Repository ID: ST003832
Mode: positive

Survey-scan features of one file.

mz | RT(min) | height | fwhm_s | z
367.093 | 12.15 | 1.0e5 | 200 | -
176.139 | 12.15 | 8.4e4 | 24 | -
985.970 | 12.15 | 5.2e4 | 14 | -
711.125 | 12.15 | 4.8e4 | 24 | -
444.031 | 12.18 | 1.9e5 | 29 | 1
410.073 | 12.18 | 1.7e5 | 25 | 1
97.029 | 12.18 | 1.2e5 | 20 | -
564.998 | 12.18 | 1.2e5 | 18 | 1
97.027 | 12.18 | 1.0e5 | 20 | -
215.081 | 12.18 | 9.0e4 | 15 | -
569.953 | 12.18 | 7.7e4 | 18 | 1
416.985 | 12.21 | 5.1e5 | 29 | 1
338.064 | 12.21 | 4.4e5 | 14 | 1
523.972 | 12.21 | 4.2e5 | 18 | 1
990.915 | 12.21 | 1.4e5 | 14 | 1
427.087 | 12.21 | 1.1e5 | 18 | -
621.938 | 12.21 | 7.4e4 | 11 | -
524.955 | 12.21 | 5.0e4 | 15 | -
604.922 | 12.21 | 4.9e4 | 17 | -
522.933 | 12.21 | 4.7e4 | 20 | -
312.092 | 12.21 | 4.5e4 | 17 | -
968.942 | 12.21 | 4.5e4 | 12 | -
506.959 | 12.23 | 3.6e5 | 28 | -
274.055 | 12.23 | 2.2e5 | 12 | 1
323.058 | 12.23 | 1.7e5 | 11 | -
320.054 | 12.23 | 1.2e5 | 11 | -
417.969 | 12.23 | 1.2e5 | 20 | -
201.039 | 12.23 | 1.1e5 | 17 | -
528.926 | 12.23 | 6.0e4 | 20 | 1
243.026 | 12.23 | 6.0e4 | 20 | -
194.016 | 12.23 | 5.6e4 | 14 | -
433.039 | 12.23 | 5.4e4 | 25 | -
436.101 | 12.23 | 5.3e4 | 14 | -
479.982 | 12.26 | 1.1e5 | 35 | 1
528.941 | 12.26 | 9.2e4 | 21 | -
561.968 | 12.26 | 6.6e4 | 20 | -
363.050 | 12.26 | 4.5e4 | 14 | -
189.160 | 12.31 | 2.1e5 | 23 | 1
310.008 | 12.31 | 1.2e5 | 12 | -
438.967 | 12.31 | 6.0e4 | 40 | -
439.939 | 12.31 | 4.5e4 | 18 | -
384.077 | 12.33 | 1.3e5 | 15 | -
698.969 | 12.33 | 7.2e4 | 12 | 1
292.982 | 12.33 | 5.5e4 | 15 | -
362.985 | 12.33 | 4.7e4 | 23 | -
297.056 | 12.36 | 2.5e5 | 18 | 1
256.030 | 12.36 | 1.4e5 | 17 | -
389.032 | 12.36 | 7.0e4 | 15 | -
264.071 | 12.36 | 6.1e4 | 15 | -
210.061 | 12.36 | 5.7e4 | 17 | -
215.016 | 12.39 | 3.5e5 | 14 | 1
341.003 | 12.39 | 1.3e5 | 25 | -
236.998 | 12.39 | 9.0e4 | 22 | -
526.014 | 12.39 | 6.6e4 | 49 | -
322.992 | 12.39 | 4.4e4 | 23 | -
133.097 | 12.44 | 3.7e5 | 8 | -
606.084 | 12.44 | 1.1e5 | 15 | -
697.987 | 12.44 | 5.8e4 | 14 | -
505.961 | 12.46 | 5.1e5 | 20 | -
505.975 | 12.49 | 1.8e5 | 18 | -
584.019 | 12.49 | 4.6e4 | 15 | -
369.249 | 12.51 | 2.9e5 | 26 | 1
546.988 | 12.51 | 2.6e5 | 20 | 1
527.940 | 12.51 | 1.1e5 | 22 | -
522.988 | 12.51 | 1.1e5 | 18 | 1
356.075 | 12.51 | 1.0e5 | 14 | -
133.097 | 12.54 | 4.7e5 | 15 | 1
112.051 | 12.54 | 9.3e4 | 31 | -
507.962 | 12.54 | 8.7e4 | 26 | -
115.087 | 12.54 | 6.5e4 | 20 | -
543.959 | 12.54 | 5.2e4 | 20 | -
116.071 | 12.56 | 2.7e5 | 22 | 1
188.055 | 12.62 | 1.1e5 | 25 | -
384.053 | 12.64 | 4.8e4 | 26 | -
263.087 | 12.67 | 8.8e4 | 14 | -
400.088 | 12.67 | 6.5e4 | 20 | -
144.982 | 12.69 | 3.1e5 | 15 | -
328.075 | 12.69 | 3.0e5 | 14 | 1
292.988 | 12.69 | 8.7e4 | 17 | -
344.049 | 12.69 | 8.7e4 | 12 | -
271.006 | 12.69 | 7.1e4 | 12 | -
412.928 | 12.69 | 5.2e4 | 26 | -
453.955 | 12.72 | 1.6e5 | 26 | 1
392.082 | 12.72 | 1.1e5 | 17 | 1
487.002 | 12.72 | 4.8e4 | 22 | -
372.948 | 12.72 | 4.6e4 | 25 | -
407.985 | 12.74 | 2.9e5 | 25 | 1
389.975 | 12.77 | 5.3e4 | 54 | -
218.988 | 12.80 | 1.0e5 | 15 | -
424.102 | 12.82 | 2.3e5 | 14 | 1
412.941 | 12.82 | 8.2e4 | 29 | -
199.143 | 12.82 | 5.1e4 | 22 | -
104.071 | 12.85 | 2.6e5 | 28 | -
144.102 | 12.85 | 1.7e5 | 22 | -
83.060 | 12.93 | 2.3e5 | 54 | -
231.043 | 12.95 | 4.9e4 | 16 | -
309.079 | 12.98 | 3.9e5 | 16 | 1
328.057 | 12.98 | 2.4e5 | 14 | 1
177.033 | 12.98 | 9.4e4 | 14 | -
390.959 | 13.03 | 5.1e4 | 51 | -
570.946 | 13.11 | 1.5e5 | 20 | 1
565.993 | 13.11 | 5.5e4 | 20 | -
589.993 | 13.11 | 4.9e4 | 22 | 1
523.998 | 13.16 | 3.1e5 | 25 | 1
545.967 | 13.16 | 9.1e4 | 23 | 1
603.024 | 13.21 | 7.5e4 | 17 | -
467.108 | 13.21 | 6.7e4 | 12 | -
586.994 | 13.21 | 5.9e4 | 26 | 1
308.091 | 13.24 | 3.1e5 | 19 | -
144.982 | 13.24 | 3.0e5 | 33 | -
598.068 | 13.24 | 1.4e5 | 16 | 1
363.055 | 13.24 | 1.3e5 | 16 | 1
385.037 | 13.24 | 1.3e5 | 16 | 1
405.969 | 13.24 | 1.1e5 | 17 | -
405.009 | 13.24 | 9.1e4 | 16 | -
988.527 | 13.24 | 6.8e4 | 8 | -
988.705 | 13.24 | 6.3e4 | 6 | 1
451.939 | 13.24 | 5.5e4 | 19 | -
380.082 | 13.26 | 8.1e4 | 17 | -
177.087 | 13.31 | 6.8e4 | 33 | -
155.127 | 13.37 | 4.9e5 | 6 | -
499.003 | 13.37 | 1.3e5 | 28 | 1
561.998 | 13.37 | 6.5e4 | 25 | -
779.517 | 13.37 | 5.9e4 | 11 | -
368.082 | 13.37 | 5.0e4 | 19 | -
155.056 | 13.39 | 9.2e4 | 85 | -
857.268 | 13.39 | 5.6e4 | 23 | -
988.471 | 13.39 | 4.4e4 | 33 | -
988.823 | 13.47 | 5.7e4 | 22 | -
89.107 | 13.49 | 1.1e5 | 14 | -
142.948 | 13.49 | 4.8e4 | 76 | -
84.081 | 13.55 | 4.9e4 | 22 | -
246.181 | 13.57 | 4.0e5 | 20 | 1
127.062 | 13.57 | 2.8e5 | 96 | 1
129.102 | 13.57 | 8.3e4 | 28 | -
154.130 | 13.57 | 6.5e4 | 19 | -
988.647 | 13.57 | 5.7e4 | 11 | -
191.077 | 13.57 | 5.5e4 | 17 | -
154.124 | 13.60 | 2.6e5 | 20 | -
136.100 | 13.60 | 9.2e4 | 20 | -
90.094 | 13.60 | 7.8e4 | 20 | -
857.368 | 13.60 | 5.8e4 | 14 | -
366.214 | 13.60 | 4.8e4 | 16 | -
199.091 | 13.62 | 1.1e5 | 20 | -
989.528 | 13.62 | 6.9e4 | 9 | -
714.392 | 13.62 | 4.6e4 | 16 | -
89.107 | 13.65 | 1.3e5 | 23 | -
779.608 | 13.65 | 1.3e5 | 31 | -
177.109 | 13.65 | 7.2e4 | 20 | -
714.641 | 13.68 | 1.4e5 | 40 | -
144.982 | 13.70 | 2.9e5 | 35 | -
104.071 | 13.70 | 2.3e5 | 37 | -
779.425 | 13.70 | 1.3e5 | 26 | -
714.558 | 13.70 | 1.0e5 | 39 | 3
234.982 | 13.73 | 9.8e4 | 12 | -
578.988 | 13.73 | 4.7e4 | 22 | -
561.959 | 13.75 | 4.8e4 | 26 | 1
714.725 | 13.81 | 1.4e5 | 31 | -
779.517 | 13.83 | 1.1e5 | 29 | -
779.882 | 13.83 | 1.1e5 | 14 | -
714.976 | 13.83 | 8.1e4 | 37 | -
781.153 | 13.83 | 6.8e4 | 19 | -
781.244 | 13.83 | 4.4e4 | 18 | -
476.196 | 13.86 | 7.1e4 | 12 | -
84.044 | 13.86 | 6.5e4 | 48 | -
492.182 | 13.86 | 5.3e4 | 9 | -
407.054 | 13.88 | 8.0e4 | 17 | -
681.099 | 13.88 | 5.1e4 | 11 | -
366.040 | 13.91 | 4.6e5 | 20 | 1
367.134 | 13.91 | 3.9e5 | 12 | 1
104.071 | 13.91 | 3.0e5 | 18 | -
102.055 | 13.91 | 2.2e5 | 135 | -
286.055 | 13.91 | 2.1e5 | 12 | 1
276.071 | 13.91 | 2.1e5 | 14 | 1
380.129 | 13.91 | 2.1e5 | 9 | -
555.146 | 13.91 | 1.7e5 | 12 | 1
194.045 | 13.91 | 1.6e5 | 14 | -
779.335 | 13.91 | 1.1e5 | 12 | -
714.475 | 13.91 | 1.1e5 | 23 | 3
425.139 | 13.91 | 9.2e4 | 11 | -
382.014 | 13.91 | 8.0e4 | 20 | -
73.902 | 13.91 | 5.2e4 | 8 | -
83.060 | 13.93 | 2.5e5 | 93 | -
687.110 | 13.93 | 2.0e5 | 12 | 1
385.072 | 13.93 | 1.4e5 | 15 | 1
660.172 | 13.93 | 1.3e5 | 11 | 1
212.055 | 13.93 | 1.3e5 | 14 | -
258.060 | 13.93 | 1.3e5 | 15 | -
857.468 | 13.93 | 1.2e5 | 11 | -
779.790 | 13.93 | 1.0e5 | 15 | -
339.103 | 13.93 | 8.4e4 | 12 | -
185.117 | 13.93 | 5.6e4 | 18 | -
74.023 | 13.93 | 5.3e4 | 17 | -
199.143 | 13.93 | 4.9e4 | 18 | -
857.570 | 13.96 | 9.8e4 | 8 | -
329.005 | 13.96 | 9.7e4 | 515 | -
433.331 | 13.96 | 7.2e4 | 407 | -
313.143 | 13.96 | 6.8e4 | 430 | -
710.220 | 13.96 | 4.8e4 | 35 | -
175.108 | 13.98 | 1.5e5 | 15 | -
779.699 | 13.98 | 1.4e5 | 21 | -
710.076 | 13.98 | 6.9e4 | 15 | -
715.060 | 13.98 | 6.6e4 | 29 | -
709.091 | 13.98 | 5.7e4 | 12 | -
175.095 | 13.98 | 4.8e4 | 21 | -
518.172 | 14.01 | 1.2e5 | 14 | -
388.022 | 14.01 | 1.1e5 | 21 | -
157.108 | 14.01 | 7.4e4 | 15 | -
781.062 | 14.01 | 5.0e4 | 29 | -
175.127 | 14.03 | 4.3e5 | 24 | -
70.065 | 14.03 | 3.3e5 | 11 | 1
130.098 | 14.03 | 3.1e5 | 17 | 1
177.123 | 14.03 | 2.2e5 | 28 | 1
175.131 | 14.03 | 1.1e5 | 17 | -
73.063 | 14.03 | 6.4e4 | 26 | -
219.109 | 14.03 | 4.5e4 | 23 | -
158.092 | 14.06 | 4.5e5 | 28 | -
175.125 | 14.06 | 4.2e5 | 23 | -
175.111 | 14.06 | 3.7e5 | 15 | -
175.129 | 14.06 | 2.1e5 | 20 | -
167.104 | 14.06 | 1.2e5 | 26 | -
138.105 | 14.06 | 1.1e5 | 28 | -
75.075 | 14.06 | 1.0e5 | 12 | -
175.057 | 14.09 | 2.0e5 | 14 | -
163.133 | 14.09 | 5.1e4 | 197 | -
175.143 | 14.09 | 5.1e4 | 18 | -
184.130 | 14.11 | 2.9e5 | 29 | -
558.003 | 14.11 | 1.7e5 | 24 | 1
185.136 | 14.11 | 1.5e5 | 28 | -
72.081 | 14.11 | 1.3e5 | 48 | -
779.518 | 14.11 | 1.1e5 | 9 | -
381.220 | 14.11 | 7.1e4 | 14 | -
712.076 | 14.11 | 4.6e4 | 15 | -
175.179 | 14.14 | 2.1e5 | 17 | -
116.071 | 14.14 | 1.5e5 | 32 | -
185.193 | 14.14 | 5.9e4 | 28 | -
245.233 | 14.14 | 5.4e4 | 23 | -
186.134 | 14.14 | 4.7e4 | 23 | -
175.111 | 14.16 | 3.7e5 | 15 | -
218.186 | 14.16 | 3.0e5 | 26 | 1
175.182 | 14.16 | 1.7e5 | 24 | -
349.230 | 14.16 | 1.0e5 | 15 | -
386.206 | 14.16 | 1.0e5 | 21 | -
75.075 | 14.16 | 9.8e4 | 17 | -
579.971 | 14.16 | 9.1e4 | 20 | -
371.212 | 14.16 | 9.1e4 | 14 | -
253.096 | 14.16 | 8.6e4 | 29 | -
238.115 | 14.16 | 8.3e4 | 25 | -
179.090 | 14.16 | 5.4e4 | 18 | -
207.109 | 14.19 | 2.6e5 | 21 | -
175.059 | 14.19 | 1.9e5 | 14 | -
229.091 | 14.19 | 1.0e5 | 20 | -
187.131 | 14.19 | 8.1e4 | 28 | -
213.075 | 14.19 | 7.1e4 | 17 | -
185.060 | 14.19 | 6.7e4 | 24 | -
185.138 | 14.19 | 6.5e4 | 21 | -
237.081 | 14.19 | 5.6e4 | 20 | -
359.238 | 14.19 | 5.5e4 | 15 | -
235.056 | 14.19 | 5.0e4 | 17 | -
74.023 | 14.19 | 4.9e4 | 21 | -
219.083 | 14.21 | 2.7e5 | 20 | -
177.119 | 14.21 | 6.5e4 | 28 | -
185.062 | 14.24 | 5.5e4 | 14 | -
185.119 | 14.26 | 1.3e5 | 22 | -
124.087 | 14.29 | 2.4e5 | 115 | -
185.120 | 14.29 | 7.3e4 | 12 | -
714.893 | 14.29 | 5.5e4 | 8 | -
89.107 | 14.32 | 1.5e5 | 29 | -
712.361 | 14.34 | 5.4e4 | 22 | -
558.987 | 14.39 | 7.0e4 | 19 | -
580.955 | 14.42 | 6.3e4 | 19 | -
218.988 | 14.42 | 6.3e4 | 25 | -
602.989 | 14.44 | 1.2e5 | 39 | 1
393.003 | 14.47 | 4.5e4 | 22 | -
366.066 | 14.50 | 2.8e5 | 22 | 1
371.021 | 14.52 | 1.9e5 | 22 | 1
349.040 | 14.52 | 1.7e5 | 20 | 1
428.036 | 14.63 | 5.9e4 | 16 | -
722.981 | 14.65 | 8.0e4 | 22 | 1
701.013 | 14.65 | 7.1e4 | 23 | 1
144.982 | 14.70 | 2.8e5 | 42 | 1
89.107 | 14.70 | 1.9e5 | 26 | -
226.180 | 14.70 | 1.1e5 | 501 | -
561.961 | 14.73 | 9.9e4 | 39 | -
539.993 | 14.78 | 3.3e5 | 40 | 1
583.941 | 14.81 | 7.4e4 | 39 | 1
561.976 | 14.81 | 7.0e4 | 17 | -
277.199 | 14.86 | 4.4e4 | 384 | -
142.948 | 15.01 | 5.7e4 | 238 | -
72.081 | 15.12 | 1.9e5 | 65 | 1
144.982 | 15.30 | 2.4e5 | 9 | -
144.982 | 15.38 | 2.7e5 | 9 | -
166.065 | 15.48 | 4.6e4 | 238 | -
257.933 | 15.56 | 7.1e4 | 20 | -
134.056 | 15.58 | 4.7e5 | 42 | 1
144.982 | 15.58 | 2.7e5 | 28 | -
172.133 | 15.58 | 2.0e5 | 425 | -
72.081 | 15.61 | 2.6e5 | 37 | -
228.196 | 15.66 | 2.5e5 | 508 | -
164.067 | 15.69 | 2.7e5 | 385 | -
276.195 | 15.69 | 2.0e5 | 439 | -
400.887 | 15.69 | 5.0e4 | 196 | -
187.094 | 16.00 | 5.0e4 | 37 | -
136.062 | 16.02 | 1.8e5 | 129 | -
116.046 | 16.05 | 2.8e5 | 26 | -
119.082 | 16.05 | 2.7e5 | 34 | -
89.107 | 16.28 | 4.4e5 | 30 | -
163.071 | 16.28 | 1.7e5 | 144 | 1
241.154 | 16.28 | 4.9e4 | 230 | -
250.988 | 16.31 | 6.7e4 | 394 | -
176.103 | 16.62 | 7.4e4 | 36 | -
89.107 | 16.80 | 4.3e5 | 31 | -
89.107 | 16.98 | 4.0e5 | 8 | -
89.107 | 17.11 | 3.6e5 | 17 | -
274.994 | 17.19 | 7.8e4 | 169 | -
346.982 | 17.21 | 4.5e4 | 172 | -
89.107 | 17.32 | 4.6e5 | 8 | -
135.077 | 17.65 | 4.7e5 | 31 | -
273.960 | 17.65 | 6.3e4 | 106 | -
375.937 | 17.68 | 7.3e4 | 199 | -
159.169 | 17.68 | 4.8e4 | 85 | -
122.006 | 17.71 | 5.2e4 | 205 | -
176.139 | 17.73 | 5.0e4 | 95 | -
75.055 | 17.76 | 7.6e4 | 214 | -
351.937 | 17.81 | 1.2e5 | 157 | -
221.017 | 17.81 | 4.4e4 | 171 | -
197.017 | 17.84 | 8.9e4 | 166 | -
374.903 | 17.91 | 1.3e5 | 95 | -
143.040 | 17.91 | 1.1e5 | 152 | -
297.960 | 17.99 | 8.0e4 | 135 | -
452.881 | 17.99 | 5.8e4 | 162 | -
144.928 | 18.07 | 2.2e5 | 56 | -
186.944 | 18.07 | 1.6e5 | 48 | 1
296.926 | 18.07 | 8.5e4 | 42 | -
202.922 | 18.07 | 6.3e4 | 39 | -
164.930 | 18.07 | 6.1e4 | 53 | -
226.936 | 18.09 | 1.4e5 | 11 | 1
218.949 | 18.09 | 6.4e4 | 12 | -
362.898 | 18.09 | 4.9e4 | 12 | -
72.081 | 18.12 | 4.1e5 | 160 | -
292.908 | 18.12 | 1.1e5 | 11 | -
358.880 | 18.12 | 8.6e4 | 8 | -
398.872 | 18.12 | 5.6e4 | 9 | -
290.884 | 18.12 | 5.0e4 | 11 | -
464.844 | 18.15 | 7.7e4 | 8 | -
179.035 | 18.15 | 6.2e4 | 61 | -
140.972 | 18.27 | 1.8e5 | 24 | -
245.233 | 18.27 | 5.1e4 | 7 | -
180.964 | 18.32 | 1.4e5 | 21 | -
273.167 | 18.35 | 1.0e5 | 7 | -
75.200 | 18.35 | 5.9e4 | 9 | -
286.928 | 18.37 | 8.9e4 | 10 | -
235.015 | 18.40 | 1.7e5 | 7 | -
123.055 | 18.40 | 9.6e4 | 21 | -
77.641 | 18.40 | 9.6e4 | 25 | -
128.945 | 18.42 | 3.7e5 | 15 | -
572.805 | 18.42 | 2.5e5 | 25 | -
72.758 | 18.42 | 1.6e5 | 7 | -
827.740 | 18.42 | 1.1e5 | 9 | -
79.646 | 18.42 | 1.0e5 | 29 | -
70.753 | 18.42 | 9.8e4 | 23 | -
910.722 | 18.45 | 5.1e5 | 23 | -
813.775 | 18.45 | 4.2e5 | 19 | -
594.803 | 18.45 | 3.6e5 | 25 | -
855.765 | 18.45 | 3.4e5 | 26 | -
128.965 | 18.45 | 2.6e5 | 25 | -
590.856 | 18.45 | 2.2e5 | 25 | -
678.813 | 18.45 | 1.8e5 | 31 | -
169.004 | 18.45 | 1.5e5 | 28 | -
877.746 | 18.45 | 1.4e5 | 25 | -
315.906 | 18.45 | 1.3e5 | 12 | -
82.089 | 18.45 | 8.7e4 | 9 | -
633.850 | 18.47 | 4.8e5 | 20 | 1
717.831 | 18.47 | 4.8e5 | 23 | 1
297.921 | 18.47 | 4.0e5 | 29 | -
801.813 | 18.47 | 4.0e5 | 20 | -
209.973 | 18.47 | 3.5e5 | 25 | -
771.783 | 18.47 | 3.1e5 | 23 | -
528.888 | 18.47 | 2.6e5 | 25 | -
168.952 | 18.47 | 2.6e5 | 32 | -
235.011 | 18.47 | 2.5e5 | 20 | -
124.087 | 18.47 | 2.2e5 | 10 | -
250.949 | 18.47 | 2.0e5 | 25 | -
129.108 | 18.47 | 1.9e5 | 31 | -
75.200 | 18.47 | 1.7e5 | 10 | -
128.926 | 18.47 | 1.6e5 | 23 | -
961.727 | 18.47 | 1.6e5 | 20 | -
73.196 | 18.47 | 1.3e5 | 28 | -
98.309 | 18.47 | 1.0e5 | 12 | -
908.781 | 18.47 | 1.0e5 | 10 | -
88.978 | 18.47 | 9.8e4 | 12 | -
106.972 | 18.49 | 4.6e5 | 31 | -
718.801 | 18.49 | 4.4e5 | 23 | -
84.963 | 18.49 | 3.4e5 | 13 | -
885.796 | 18.49 | 3.1e5 | 19 | -
823.796 | 18.49 | 3.0e5 | 25 | -
812.304 | 18.49 | 2.9e5 | 25 | 2
970.746 | 18.49 | 2.7e5 | 19 | -
888.739 | 18.49 | 2.4e5 | 20 | -
298.922 | 18.49 | 2.3e5 | 31 | -
